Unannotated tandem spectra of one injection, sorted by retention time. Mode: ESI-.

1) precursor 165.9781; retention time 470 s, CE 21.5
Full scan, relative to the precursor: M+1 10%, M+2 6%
57.9744 1 / 98.0475 1 / 116.9273 1 / 122.0236 1 / 165.9780 100

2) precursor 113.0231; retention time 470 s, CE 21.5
68.9942 100

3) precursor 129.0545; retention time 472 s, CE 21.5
53.0005 10 / 69.9237 37 / 69.9278 100 / 85.0279 36 / 99.9240 42 / 129.0544 22

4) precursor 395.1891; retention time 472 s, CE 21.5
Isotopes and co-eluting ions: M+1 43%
71.1857 2 / 71.1909 4 / 71.1944 3 / 112.1037 1 / 116.9272 6 / 135.6777 1 / 254.4594 1 / 395.1893 100

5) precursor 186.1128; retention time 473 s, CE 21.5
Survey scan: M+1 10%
54.0101 2 / 99.9243 4 / 103.9450 2 / 115.9204 2 / 125.0958 57 / 139.8880 4 / 142.0947 3 / 142.8971 8 / 158.8915 14 / 169.0856 3 / 186.1127 100

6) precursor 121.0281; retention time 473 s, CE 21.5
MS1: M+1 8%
59.9130 2 / 94.0284 6 / 121.0282 100

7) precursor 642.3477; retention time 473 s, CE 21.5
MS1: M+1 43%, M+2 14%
100.9318 16 / 115.9193 36 / 153.1225 4 / 158.9744 100 / 275.0096 3 / 281.7380 3 / 299.2185 3 / 471.3278 4 / 472.3325 6 / 500.3708 6 / 639.1266 4

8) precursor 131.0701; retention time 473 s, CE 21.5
85.0643 14 / 87.0437 25 / 98.9380 6 / 99.9244 37 / 113.9249 100 / 131.0699 23

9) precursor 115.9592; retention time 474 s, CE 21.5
69.6002 26 / 99.9243 100

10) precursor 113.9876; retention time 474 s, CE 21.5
68.9942 100 / 69.9976 89 / 97.9299 37 / 113.9876 18

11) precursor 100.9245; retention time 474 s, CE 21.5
99.9243 34 / 100.9009 1 / 100.9246 32 / 100.9321 100 / 100.9666 1

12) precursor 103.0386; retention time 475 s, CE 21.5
52.9764 13 / 57.0332 100 / 59.0123 14 / 89.9249 15 / 99.9240 18 / 100.9248 85 / 103.0383 53

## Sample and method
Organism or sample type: Solanum lycopersicum
MS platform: Thermo Q Exactive Plus Orbitrap
Method: C30 reversed phase, negative mode
Extract: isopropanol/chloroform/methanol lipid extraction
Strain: Moneymaker
Material: roots
Treatment: hypoxia (48 h waterlogging)
Run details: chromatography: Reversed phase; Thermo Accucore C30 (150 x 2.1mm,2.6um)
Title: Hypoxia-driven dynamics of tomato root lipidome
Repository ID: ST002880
